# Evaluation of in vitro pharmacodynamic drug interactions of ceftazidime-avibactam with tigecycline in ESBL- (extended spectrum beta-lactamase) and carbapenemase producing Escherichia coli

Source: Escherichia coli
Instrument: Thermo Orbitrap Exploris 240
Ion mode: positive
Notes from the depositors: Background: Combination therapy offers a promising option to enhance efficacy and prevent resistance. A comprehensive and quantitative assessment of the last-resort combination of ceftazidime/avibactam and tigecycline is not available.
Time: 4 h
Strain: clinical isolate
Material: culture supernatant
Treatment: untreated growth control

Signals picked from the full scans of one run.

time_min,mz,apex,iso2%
7.71,471.2558,1.0e6,-
7.71,233.0953,8.5e5,-
7.71,190.0532,6.2e5,-
7.71,273.0878,6.1e5,-
7.71,162.1123,5.3e5,-
7.72,571.2650,2.7e6,-
7.72,303.2024,9.8e5,-
7.72,74.0599,7.4e5,-
7.72,400.2187,5.4e5,-
7.74,447.2446,1.6e6,-
7.74,373.2079,7.4e5,-
7.74,740.3923,6.8e5,-
7.74,589.3658,5.8e5,-
7.74,555.2961,5.3e5,-
7.75,225.0980,5.4e6,-
7.75,290.1708,4.1e6,-
7.75,173.1283,2.4e6,-
7.75,201.1232,2.1e6,-
7.77,300.2027,1.3e6,-
7.77,555.3857,1.3e6,-
7.77,215.1270,8.8e5,-
7.78,143.0813,1.5e6,-
7.78,277.0849,1.0e6,-
7.78,173.0919,9.0e5,-
7.80,272.1967,3.1e6,-
7.80,554.2924,1.6e6,-
7.80,199.1075,1.4e6,-
7.80,259.1530,9.2e5,-
7.80,721.3867,7.7e5,-
7.80,454.2657,5.0e5,-
7.81,570.3237,3.9e6,-
7.81,246.1447,1.5e6,-
7.81,452.1902,8.4e5,-
7.81,129.1021,7.2e5,-
7.83,157.0970,5.5e5,-
7.84,341.1817,2.5e6,-
7.84,120.0806,2.2e6,-
7.84,90.0548,9.0e5,-
7.84,116.0731,5.7e5,-
7.86,230.1497,3.9e6,-
7.86,359.2650,2.7e6,-
7.86,302.1708,1.0e6,-
7.86,227.6547,9.4e5,-
7.86,424.2076,6.8e5,-
7.86,271.1530,5.6e5,-
7.88,222.0759,1.7e6,-
7.88,242.1498,6.5e5,-
7.88,572.3286,5.8e5,-
7.89,483.2921,6.4e6,4
7.89,412.1825,5.9e5,-
7.91,719.4174,1.3e6,-
7.91,213.1596,1.2e6,-
7.91,546.3127,9.5e5,-
7.91,778.4079,9.1e5,-
7.91,148.0967,6.8e5,-
7.91,185.1647,5.3e5,-
7.91,550.3341,5.2e5,-
7.92,398.1685,1.0e6,-
7.92,305.1341,1.0e6,-
7.92,461.2603,5.7e5,-
7.94,405.2130,3.8e6,3
7.94,344.2542,1.6e6,-
7.94,342.2385,1.3e6,-
7.94,328.2228,1.0e6,-
7.94,90.0548,8.7e5,-
7.95,364.1976,6.8e5,-
7.97,598.3301,1.3e6,-
7.97,378.1694,6.1e5,-
7.97,206.1021,5.2e5,-
7.98,535.2505,2.1e6,-
7.98,879.4555,2.1e6,13
7.98,674.3497,7.3e5,-
8.00,290.1707,3.4e6,-
8.00,277.1179,3.4e6,-
8.00,175.1075,2.9e6,-
8.00,229.1181,8.9e5,-
8.00,447.2445,8.1e5,-
8.00,129.1021,7.7e5,-
8.00,70.0637,7.5e5,-
8.00,160.0967,7.4e5,-
8.00,346.1970,6.0e5,-
8.00,385.2191,5.6e5,-
8.02,104.0705,4.8e6,-
8.02,188.1048,1.5e6,-
8.02,344.1449,7.1e5,-
8.02,430.1716,6.5e5,-
8.02,440.2317,5.7e5,-
8.03,217.0816,3.9e6,-
8.05,338.0499,1.1e6,-
8.05,340.0469,8.7e5,-
8.05,713.0656,7.5e5,-
8.05,285.0467,6.9e5,-
8.05,336.0529,6.1e5,-
8.05,267.1007,6.0e5,-
8.05,715.0628,6.0e5,-
8.05,287.0437,5.7e5,-
8.05,711.0687,5.6e5,-
8.05,283.0496,5.5e5,-
8.05,179.0404,5.5e5,-
8.06,74.0599,9.5e5,-
8.06,177.0434,5.4e5,-
8.08,182.0810,3.5e6,-
8.08,130.0497,1.8e6,-
8.12,305.1340,5.1e6,-
8.12,277.0849,3.7e6,5
8.12,424.2076,6.4e5,-
8.12,279.1700,5.2e5,-
8.14,187.1131,5.8e5,-
8.14,463.1852,5.8e5,-
8.14,213.0868,5.2e5,-
8.15,185.0919,1.3e6,-
8.15,359.2650,1.1e6,-
8.15,447.2445,7.1e5,-
8.15,239.1388,5.8e5,-
8.17,344.1813,5.4e6,-
8.17,72.0806,4.7e6,-
8.17,130.0497,2.9e6,-
8.17,357.2129,2.9e6,-
8.17,257.1494,2.5e6,-
8.17,267.1085,1.0e6,-
8.17,253.1181,1.0e6,-
8.17,258.1082,9.3e5,-
8.17,336.1585,9.1e5,-
8.17,305.1128,7.1e5,-
8.17,225.1232,6.8e5,-
8.17,245.0765,6.8e5,-
8.17,322.1393,6.7e5,-
8.17,241.1545,6.4e5,-
8.17,291.1336,5.8e5,-
8.17,582.2873,5.8e5,-
8.17,452.2134,5.2e5,-
8.17,316.2227,5.1e5,-
8.18,269.1606,6.4e6,4
8.18,230.1497,3.1e6,-
8.18,192.0864,3.1e6,-
8.18,263.1387,3.1e6,-
8.18,122.0810,2.8e6,-
8.18,401.2867,1.5e6,-
8.18,169.0970,1.4e6,-
8.18,174.0871,1.1e6,-
8.18,531.2766,1.1e6,-
8.18,199.1075,1.0e6,-
8.18,148.0603,1.0e6,-
8.18,320.1813,1.0e6,-
8.18,291.0972,8.8e5,-
8.18,211.1439,8.3e5,-
8.18,410.2032,7.9e5,-
8.18,292.1289,6.8e5,-
8.18,281.1492,6.6e5,-
8.18,295.1649,6.2e5,-
8.18,197.1283,5.7e5,-
8.18,435.2709,5.3e5,-
8.21,82.9447,5.1e6,-
8.21,265.1156,6.0e5,-
8.23,174.0135,5.2e6,-
8.23,162.9975,3.4e6,-
8.23,184.9795,2.8e6,-
8.23,242.0009,6.3e5,-
8.25,309.9882,2.3e6,-
8.25,252.9669,2.1e6,-
8.25,682.8045,1.9e6,-
8.25,818.7791,9.0e5,-
8.25,445.9628,6.8e5,-
8.25,377.9756,6.5e5,-
8.25,388.9415,6.1e5,-
8.25,194.0220,6.0e5,-
8.25,320.9541,5.7e5,-
8.26,634.8748,6.8e6,4
8.26,624.8461,5.6e6,28
8.26,702.8620,4.7e6,5
8.26,692.8333,4.4e6,30
8.26,160.0343,3.7e6,-
8.26,422.8815,3.5e6,2
8.26,294.9385,3.2e6,-
8.26,770.8492,3.0e6,5
8.26,760.8204,2.9e6,-
8.26,828.8077,1.9e6,31
8.26,838.8364,1.8e6,-
8.26,886.7661,5.8e5,60
8.26,896.7949,5.5e5,39
8.28,556.8589,6.7e6,29
8.28,132.1017,4.6e6,-
8.28,162.0499,1.5e6,-
8.28,296.0089,1.4e6,-
8.28,312.0402,7.9e5,-
8.28,64.0156,6.4e5,-
8.29,176.0656,2.0e6,-
8.29,750.7916,1.3e6,-
8.29,298.0246,7.5e5,-
8.29,210.0499,7.0e5,-
8.31,352.8971,6.5e6,35
8.31,684.8014,1.1e6,-
8.31,762.8175,8.9e5,-
8.31,421.8880,7.0e5,-
8.31,820.7760,6.3e5,-
8.32,478.8430,2.8e6,65
8.32,546.8302,2.7e6,63
8.32,614.8173,2.3e6,61
8.32,284.9097,1.1e6,-
8.32,810.7472,5.1e5,-
8.34,410.8557,4.6e6,64
8.34,70.0650,3.1e6,-
8.34,536.8015,1.7e6,-
8.34,604.7887,1.2e6,-
8.34,538.7984,1.2e6,-
8.34,606.7854,1.1e6,-
8.34,672.7757,9.7e5,-
8.34,395.0774,8.4e5,-
8.34,457.2528,8.1e5,-
8.34,674.7727,7.8e5,-
8.34,297.1893,6.8e5,-
8.34,319.1712,6.4e5,-
8.34,742.7600,6.2e5,-
8.36,400.8270,2.5e6,-
8.36,402.8240,2.4e6,-
8.36,342.8683,1.8e6,72
8.36,468.8143,1.6e6,103
8.36,528.7698,1.2e6,-
8.36,423.2687,1.1e6,-
8.36,332.8395,1.0e6,-
8.36,526.7728,8.9e5,-
8.36,596.7569,8.9e5,-
8.36,445.2505,8.8e5,-
8.36,404.8210,7.7e5,-
8.36,530.7666,7.2e5,-
8.36,594.7598,6.7e5,-
8.36,662.7470,6.4e5,-
8.36,664.7441,6.4e5,-
8.36,479.2348,6.0e5,-
8.36,588.7250,5.3e5,-
8.36,274.8810,5.3e5,-
8.37,206.8937,2.8e6,-
8.37,392.7952,1.9e6,-
8.37,208.8907,1.7e6,-
8.37,390.7982,1.3e6,-
8.37,460.7824,1.2e6,-
8.37,327.0899,1.1e6,-
8.37,450.7537,1.1e6,-
8.37,324.8077,1.0e6,-
8.37,518.7409,9.2e5,-
8.37,382.7665,9.0e5,-
8.37,458.7855,8.8e5,-
8.37,334.8366,8.8e5,-
8.37,394.7923,8.7e5,-
8.37,442.7220,8.2e5,-
8.37,586.7281,7.5e5,-
8.37,452.7507,6.9e5,-
8.37,508.7122,6.7e5,-
8.37,448.7567,6.6e5,-
8.37,516.7439,6.3e5,-
8.37,462.7795,6.2e5,-
8.37,576.6993,6.2e5,-
8.37,654.7151,5.8e5,-
8.37,520.7380,5.5e5,-
8.37,252.1316,5.4e5,-
8.37,578.6962,5.3e5,-
8.37,510.7092,5.2e5,-
8.37,326.8049,5.2e5,-
8.39,305.1080,3.1e6,-
8.39,314.7790,1.1e6,-
8.39,432.6933,1.1e6,-
8.39,385.0486,1.0e6,34
8.39,440.7249,9.7e5,-
8.39,256.8205,9.6e5,-
8.39,196.8648,9.4e5,-
8.39,363.0666,8.4e5,-
8.39,254.8234,7.9e5,-
8.39,322.8107,7.7e5,-
8.39,316.7760,7.7e5,-
8.39,312.7819,6.8e5,-
8.39,380.7694,6.1e5,-
8.39,384.7634,6.1e5,-
8.39,434.6903,5.5e5,-
8.39,428.6992,5.2e5,-
8.40,430.6961,1.1e6,-
8.40,198.8619,8.5e5,-
8.40,490.6518,5.9e5,-
8.42,118.0860,5.5e6,-
8.42,86.0962,4.6e6,-
8.42,70.0650,4.0e6,-
8.42,230.1496,3.2e6,-
8.45,122.0810,6.3e6,-
8.45,164.9203,1.5e6,-
8.45,242.1497,8.2e5,-
8.46,435.2709,8.4e5,-
8.48,86.0962,5.9e6,-
8.48,247.1082,6.8e5,-
8.50,313.1243,1.1e6,-
8.50,261.0455,9.4e5,-
8.50,133.0315,9.3e5,-
8.50,263.0975,7.4e5,-
8.51,320.1188,9.3e5,-
8.51,401.1767,8.3e5,-
8.51,219.0714,8.2e5,-
8.51,297.1893,6.8e5,-
8.51,142.9383,6.6e5,-
8.53,379.1948,2.2e6,-
8.53,344.1812,7.2e5,-
8.53,129.1020,6.1e5,-
8.54,72.0806,5.3e6,-
8.54,298.1369,2.9e6,-
8.54,201.1231,1.1e6,-
8.56,243.1336,6.1e6,-
8.56,276.1550,2.9e6,-
8.56,283.1261,2.4e6,-
8.56,403.1753,1.2e6,-
8.56,173.1282,1.0e6,-
8.56,364.1975,6.8e5,-
8.56,351.1659,6.8e5,-
8.56,194.1021,6.1e5,-
8.59,166.0861,5.7e6,-
8.60,289.0903,1.0e6,-
8.60,227.6547,5.7e5,-
8.62,86.0962,6.8e6,-
8.62,317.1815,6.6e5,-
8.63,150.0581,4.3e6,-
8.63,317.1103,1.2e6,-
8.63,458.3330,8.0e5,-
8.65,414.1979,1.4e6,-
8.65,231.0713,6.6e5,-
8.65,436.1798,6.2e5,-
8.65,681.3551,5.0e5,-
8.67,209.0893,6.8e5,-
8.68,70.0650,6.7e6,-
8.71,401.2867,4.1e6,4
8.71,459.2554,7.4e5,-
8.73,72.0806,5.8e6,-
8.73,275.2073,3.5e6,-
8.73,133.0316,1.2e6,-
8.73,559.2953,1.0e6,-
8.74,150.0581,4.6e6,-
8.74,237.0901,3.6e6,4
8.74,445.2288,9.5e5,-
8.74,447.2444,7.1e5,-
8.76,70.0650,5.6e6,-
8.76,276.1371,1.0e6,-
8.76,167.0894,7.6e5,-
8.76,223.1550,6.3e5,-
8.76,604.2690,6.0e5,-
8.76,233.1493,5.4e5,-
8.77,364.1611,1.7e6,-
8.77,269.1510,1.1e6,-
8.77,110.0704,5.9e5,-
8.79,270.1577,2.2e6,-
8.79,336.1914,1.3e6,-
8.80,346.1968,1.0e6,-
8.80,282.1420,1.0e6,-
8.80,391.2372,7.9e5,-
8.82,366.1630,3.4e6,-
8.82,260.1603,2.9e6,-
8.82,268.1265,1.3e6,-
8.82,86.0599,1.1e6,-
8.82,424.2074,8.4e5,-
8.82,246.1445,7.4e5,-
8.83,117.0737,2.3e6,-
8.83,145.0970,9.3e5,-
8.83,216.1340,8.5e5,-
8.85,393.1799,2.4e6,-
8.85,120.0806,1.8e6,-
8.85,197.0895,1.8e6,-
8.85,269.1105,1.8e6,-
8.85,415.1617,1.3e6,-
8.85,263.1386,8.6e5,-
8.85,651.3562,5.0e5,-
8.87,285.1666,1.4e6,-
8.87,245.1376,7.8e5,-
8.87,431.2497,6.8e5,-
8.88,289.1866,1.0e6,-
8.88,558.2874,6.8e5,-
8.90,205.1180,4.5e6,-
8.90,339.1659,1.3e6,-
8.90,410.1917,8.7e5,-
8.91,182.0809,1.2e6,-
8.91,272.1602,1.1e6,-
8.91,317.1815,9.7e5,-
8.91,299.1000,8.6e5,-
8.91,541.3448,6.1e5,-
8.93,70.0650,5.8e6,-
8.93,521.2809,3.6e6,-
8.93,253.1180,3.2e6,-
8.93,543.2628,1.5e6,-
8.93,148.0602,1.2e6,-
8.93,227.0999,9.1e5,-
8.93,281.1128,7.5e5,-
8.93,94.0619,6.6e5,-
8.93,276.2106,5.7e5,-
8.94,488.2861,2.7e6,-
8.94,332.1811,2.6e6,-
8.94,559.3804,2.5e6,-
8.94,354.1631,1.4e6,-
8.94,592.3178,1.1e6,-
8.94,262.1412,6.9e5,-
8.94,565.2448,5.7e5,-
8.94,359.2531,5.3e5,-
8.94,329.1815,5.2e5,-
8.96,251.1406,3.7e6,-
8.96,176.0915,1.9e6,-
8.98,373.2804,1.4e6,-
8.98,519.2290,1.1e6,-
8.98,250.1443,9.9e5,-
